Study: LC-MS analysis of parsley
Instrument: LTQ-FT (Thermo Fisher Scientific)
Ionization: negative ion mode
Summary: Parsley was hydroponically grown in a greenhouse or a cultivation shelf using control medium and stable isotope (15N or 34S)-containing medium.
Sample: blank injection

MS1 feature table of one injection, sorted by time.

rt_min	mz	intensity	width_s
70.35	526.199	2.0e3	52
70.35	785.450	9.4e2	174
70.41	490.130	1.7e3	248
70.41	349.206	1.2e3	178
70.53	736.640	9.9e2	21
70.59	581.586	2.3e3	17
70.59	650.004	2.0e3	21
70.59	480.442	1.5e3	24
70.59	690.630	1.4e3	17
70.70	650.053	1.0e3	21
70.76	442.025	8.8e2	35
70.82	303.200	1.3e3	391
70.82	613.887	1.2e3	35
70.82	690.624	1.1e3	17
70.88	526.219	1.8e3	31
70.88	650.032	1.6e3	24
70.88	613.918	1.4e3	49
70.88	850.023	1.0e3	76
70.88	552.530	1.0e3	35
70.94	326.188	2.5e3	42
70.99	1105.020	9.8e2	21
71.11	526.209	2.3e3	28
71.11	650.010	2.1e3	66
71.11	613.909	1.6e3	38
71.11	736.675	1.5e3	66
71.11	552.512	1.2e3	69
71.11	1105.004	1.0e3	28
71.11	409.277	9.2e2	17
71.17	480.454	1.6e3	35
71.17	833.518	1.6e3	296
71.17	442.014	1.2e3	38
71.22	253.144	8.2e2	28
71.28	297.153	1.9e3	87
71.34	1381.238	1.1e3	28
71.40	581.590	2.2e3	24
71.40	526.201	2.0e3	35
71.40	480.447	1.6e3	55
71.40	613.898	1.6e3	48
71.40	690.633	1.3e3	45
71.40	409.269	8.9e2	52
71.40	253.145	8.7e2	24
71.46	270.208	2.2e3	24
71.52	581.619	1.6e3	28
71.52	650.044	1.6e3	14
71.52	526.228	1.5e3	35
71.52	613.931	1.2e3	56
71.52	736.716	1.2e3	38
71.52	552.539	8.7e2	62
71.57	326.188	1.9e3	34
71.57	1105.015	1.0e3	42
71.69	581.600	2.4e3	38
71.69	650.021	2.1e3	38
71.69	480.455	1.8e3	35
71.69	736.688	1.5e3	41
71.69	690.647	1.4e3	41
71.69	552.521	1.3e3	38
71.69	442.020	1.3e3	38
71.69	1381.252	1.1e3	42
71.69	356.471	9.6e2	38
71.69	381.051	8.9e2	31
71.74	480.971	2.5e3	553
71.80	526.184	1.1e3	14
71.86	325.202	8.5e2	28
71.92	480.441	1.5e3	24
71.92	442.008	1.1e3	42
71.92	474.211	8.4e2	235
72.04	581.612	2.4e3	32
72.04	357.247	8.7e2	317
72.16	526.228	2.0e3	18
72.16	650.040	1.9e3	28
72.16	613.927	1.7e3	22
72.16	480.470	1.5e3	25
72.16	736.711	1.3e3	28
72.16	442.032	1.1e3	21
72.16	409.289	8.3e2	22
72.22	581.625	8.9e2	25
72.28	613.917	1.7e3	35
72.33	526.204	2.5e3	17
72.33	613.903	1.7e3	10
72.33	736.673	1.5e3	14
72.33	552.513	1.4e3	14
72.33	804.506	8.3e2	134
72.45	303.200	1.7e3	120
72.45	330.980	1.5e3	771
72.56	430.974	2.1e3	729
72.56	630.961	1.7e3	337
72.56	317.216	1.3e3	243
72.56	694.957	1.0e3	315
72.62	530.089	3.2e3	27
72.62	292.983	1.1e3	41
72.62	818.517	1.1e3	165
72.62	581.560	1.0e3	20
72.62	421.143	9.6e2	20
72.62	526.177	9.5e2	17
72.62	649.977	8.6e2	14
72.68	817.344	1.4e3	17
72.73	730.954	9.2e2	205
72.73	375.294	8.0e2	69
72.79	745.493	1.3e3	154
72.84	708.469	1.7e3	145
72.84	334.854	9.0e2	16
72.89	1104.995	1.4e3	18
72.89	894.943	8.9e2	151
72.99	706.231	2.7e3	17
73.08	932.360	2.6e3	15
73.12	287.048	4.1e3	46
73.12	309.171	1.9e3	15
73.12	450.225	1.6e3	17
73.16	251.079	2.8e3	29
73.20	1063.225	4.2e3	29
73.20	251.077	3.8e3	32
73.20	315.731	3.8e3	12
73.20	222.069	3.7e3	20
73.20	337.205	2.7e3	45
73.20	190.527	2.7e3	29
73.20	197.332	1.7e3	14
73.23	559.889	4.0e3	22
73.23	441.998	3.4e3	11
73.23	298.079	3.3e3	25
73.23	394.658	3.3e3	31
73.23	564.282	3.1e3	32
73.23	552.492	3.1e3	13
73.23	251.148	2.7e3	32
73.23	251.060	2.3e3	20
73.23	251.058	2.2e3	29
73.23	251.059	2.2e3	29
73.23	251.053	1.5e3	29
73.27	564.725	4.2e3	27
73.27	1058.219	3.9e3	27
73.27	448.542	3.5e3	36
73.27	451.074	3.4e3	29
73.27	298.081	3.3e3	24
73.27	817.511	3.1e3	6
73.27	251.061	2.3e3	27
73.27	353.012	2.2e3	37
73.27	251.048	2.2e3	17
73.27	251.050	1.9e3	15
73.27	251.088	1.5e3	29
73.27	251.043	1.4e3	29
73.30	1129.421	4.2e3	32
73.30	745.545	4.0e3	32
73.30	481.782	3.8e3	37
73.30	527.076	3.5e3	29
73.30	1114.353	3.3e3	27
73.30	749.430	3.3e3	32
73.30	526.189	2.9e3	18
73.30	397.001	2.7e3	36
73.30	251.539	2.5e3	34
73.34	315.731	4.2e3	18
73.34	449.945	4.1e3	29
73.34	517.596	4.0e3	24
73.34	309.171	4.0e3	15
73.34	520.971	4.0e3	29
73.34	450.791	3.8e3	34
73.34	251.063	3.7e3	27
73.34	250.605	3.4e3	16
73.34	251.078	3.3e3	29
73.34	586.072	2.6e3	29
73.34	190.532	2.5e3	18
73.34	190.529	2.1e3	9
73.37	460.436	4.1e3	32
73.37	448.262	3.9e3	34
73.37	644.077	3.9e3	24
73.37	516.729	3.8e3	29
73.37	960.969	3.6e3	20
73.37	251.151	3.4e3	32
73.37	185.598	3.2e3	24
73.37	449.383	3.1e3	25
73.37	381.069	2.9e3	22
73.37	251.083	2.3e3	20
73.37	251.091	1.6e3	18
73.41	480.815	4.1e3	34
73.41	516.234	3.8e3	32
73.41	315.725	3.2e3	32
73.41	649.994	2.7e3	28
73.41	207.081	2.6e3	27
73.45	223.077	3.0e3	32
73.45	809.147	2.8e3	24
73.45	394.653	2.8e3	12
73.45	220.816	2.5e3	36
73.45	190.530	2.4e3	29
73.45	251.128	1.6e3	18
73.49	325.184	1.8e3	27
73.53	502.306	4.1e3	25
73.53	303.199	1.4e3	38
73.57	287.048	3.2e3	18
73.57	932.358	2.5e3	16
73.61	920.878	3.3e3	23
73.61	334.873	3.3e3	25
73.61	293.170	2.0e3	30
73.64	706.231	2.7e3	23
73.64	708.227	2.4e3	13
73.67	628.014	3.2e3	16
73.67	409.294	3.1e3	47
73.67	356.483	3.0e3	39
73.70	356.489	2.3e3	14
73.75	442.040	2.7e3	21
73.75	707.233	1.4e3	12
73.79	409.297	2.7e3	23
73.79	315.735	1.9e3	41
73.79	294.175	1.8e3	19
73.83	722.387	1.9e3	33
73.83	192.115	1.4e3	34
73.83	594.963	1.3e3	286
73.83	237.113	9.9e2	31
73.86	613.944	3.5e3	21
73.86	1354.018	3.0e3	30
73.86	641.272	2.3e3	25
73.86	686.286	1.8e3	18
73.86	1118.877	1.6e3	23
73.86	236.108	1.2e3	25
73.86	221.157	8.8e2	20
73.90	920.866	3.5e3	15
73.90	442.029	3.4e3	25
73.90	712.358	2.9e3	28
73.90	356.469	2.4e3	39
73.90	315.737	2.4e3	15
73.90	564.726	2.3e3	30
73.90	434.103	1.8e3	17
73.90	425.024	1.8e3	33
73.90	655.460	1.7e3	20
73.90	925.505	1.7e3	16
73.90	315.728	1.6e3	26
73.90	844.095	1.6e3	27
73.90	267.160	1.5e3	13
73.90	682.281	1.5e3	20
73.90	394.665	1.4e3	28
73.90	418.041	1.1e3	23
73.90	293.165	9.1e2	29
73.90	293.183	9.0e2	20
73.94	850.016	4.2e3	18
73.94	356.463	3.9e3	20
73.94	334.860	3.5e3	15
73.94	919.487	3.2e3	13
73.94	663.495	2.6e3	15
73.94	423.134	2.6e3	32
73.94	920.849	2.5e3	28
73.94	502.288	2.3e3	20
73.94	315.725	2.0e3	13
73.94	651.430	1.8e3	13
73.94	750.995	1.7e3	23
73.94	954.669	1.5e3	11
73.94	311.169	1.1e3	57
73.98	442.013	3.9e3	33
73.98	552.503	3.7e3	20
73.98	339.181	3.4e3	23
73.98	381.047	3.1e3	16
73.98	409.270	2.7e3	20
73.98	425.014	1.7e3	33
73.98	1114.345	1.5e3	23
73.98	293.182	1.4e3	25
73.98	526.170	1.3e3	11
73.98	690.604	1.3e3	20
73.98	714.355	1.3e3	18
73.98	425.019	1.3e3	18
73.98	954.587	1.0e3	23
73.98	415.318	9.0e2	19
74.02	691.174	2.7e3	18
74.02	442.018	2.6e3	20
74.02	334.865	2.0e3	22
74.02	748.334	1.4e3	23
74.02	713.361	1.3e3	16
74.02	394.660	1.1e3	23
74.02	298.666	8.9e2	31
74.02	293.184	8.2e2	16
74.05	480.494	2.1e3	11
74.05	544.967	1.5e3	31
74.05	520.093	1.5e3	28
74.05	480.433	1.4e3	25
74.05	438.098	1.4e3	25
74.05	325.185	1.4e3	280
74.05	552.493	1.1e3	26
74.05	315.720	1.1e3	13
74.08	690.623	4.0e3	23
74.08	1381.199	3.9e3	21
74.08	736.662	3.8e3	9
74.08	1004.533	2.8e3	21
74.08	381.039	2.7e3	13
74.08	442.003	2.6e3	13
74.08	334.853	2.5e3	9
74.08	356.456	2.4e3	13
74.08	502.276	2.1e3	18
74.08	425.005	2.0e3	21
74.08	480.426	1.8e3	19
74.08	394.647	1.5e3	13
74.08	520.720	1.5e3	11
74.08	315.719	1.4e3	19
74.08	441.993	1.1e3	18
74.12	480.452	4.2e3	16
74.12	309.174	8.1e2	57
74.21	581.600	3.5e3	47
74.21	280.983	8.0e2	12
74.31	650.035	2.0e3	15
74.31	526.228	1.9e3	21
74.31	409.281	9.3e2	18
74.31	334.867	9.3e2	54
74.31	1265.980	8.3e2	28
74.36	613.906	2.1e3	24
74.36	257.176	9.2e2	28
74.41	357.247	9.5e2	39
74.46	690.623	1.8e3	21
74.46	303.200	1.4e3	52
74.46	442.003	1.0e3	41
74.51	469.365	1.8e3	19
74.51	356.464	1.1e3	30
74.61	526.212	2.6e3	23
74.61	236.106	1.7e3	13
74.61	395.244	1.2e3	25
74.61	356.472	9.6e2	10
74.72	480.453	2.0e3	35
74.72	334.862	1.1e3	20
74.78	301.121	1.2e3	32
74.83	581.618	1.6e3	16
74.83	650.048	1.3e3	23
74.89	303.200	1.5e3	43
74.94	236.106	8.9e2	30
74.94	581.568	8.2e2	86
75.05	526.191	2.3e3	23
75.05	380.977	1.7e3	70
75.05	442.004	1.1e3	36
75.05	334.851	8.4e2	48
75.21	442.020	1.3e3	23
75.27	650.001	1.1e3	43
75.27	601.324	1.0e3	40
75.33	309.171	3.6e3	23
75.33	613.893	1.6e3	33
75.33	1381.231	1.3e3	53
75.33	1104.998	1.2e3	60
75.38	552.519	1.6e3	43
75.38	1105.014	1.3e3	47
75.38	381.049	8.9e2	30
75.38	502.290	8.6e2	63
75.44	442.015	9.9e2	67
75.44	359.263	8.7e2	140
75.49	490.130	1.5e3	326
75.49	409.270	9.1e2	53
75.55	581.592	2.4e3	57
75.77	581.615	2.5e3	24
75.77	480.467	1.5e3	14
75.77	736.707	1.5e3	33
75.77	850.038	1.1e3	30
75.77	526.231	8.8e2	27
75.88	581.602	2.6e3	20
75.88	526.212	2.4e3	37
75.88	650.022	2.4e3	57
75.88	480.455	1.8e3	74
75.88	613.911	1.8e3	57
75.88	736.689	1.7e3	64
75.88	552.523	1.4e3	41
75.88	334.865	8.3e2	40
75.88	502.295	8.0e2	44
75.99	581.587	2.0e3	13
75.99	526.198	1.8e3	20
75.99	442.009	8.3e2	20
76.05	552.511	1.2e3	20
76.05	850.006	8.8e2	24
76.22	409.280	8.5e2	58
76.22	334.867	8.0e2	24
76.28	480.460	1.7e3	54
76.39	430.974	2.0e3	421
76.39	409.285	9.2e2	71
76.45	581.592	1.8e3	10
76.51	526.225	2.4e3	27
76.56	480.465	1.8e3	51
76.56	736.713	1.5e3	24
76.56	1004.586	8.7e2	24
76.62	453.271	8.4e2	144
76.62	789.319	8.2e2	145
76.67	613.924	1.8e3	51
76.67	1381.272	1.3e3	95
76.67	552.533	1.3e3	38
76.67	1105.041	1.2e3	20
76.67	442.023	1.2e3	118
76.67	850.033	1.1e3	128
76.67	366.265	8.6e2	24
76.67	381.059	8.3e2	78
76.73	526.218	2.2e3	61
76.73	690.659	1.5e3	105
76.84	650.022	2.2e3	17
76.90	526.211	2.3e3	27
76.90	613.909	1.7e3	17
76.90	552.520	1.4e3	17
76.90	442.019	1.2e3	24
77.01	526.246	8.2e2	17
77.07	526.219	2.2e3	24
77.07	480.494	8.3e2	50
77.13	1105.035	1.2e3	54
77.18	581.619	2.6e3	27
77.18	650.044	2.2e3	17
77.18	613.931	1.8e3	27
77.18	736.714	1.6e3	20
77.18	690.671	1.4e3	17
77.24	581.628	1.9e3	14
77.24	650.054	1.8e3	17
77.24	480.477	1.4e3	17
77.24	613.941	1.4e3	27
77.24	736.726	1.2e3	20
77.24	442.039	9.5e2	37
77.24	409.296	8.0e2	40
77.24	619.334	7.9e2	41
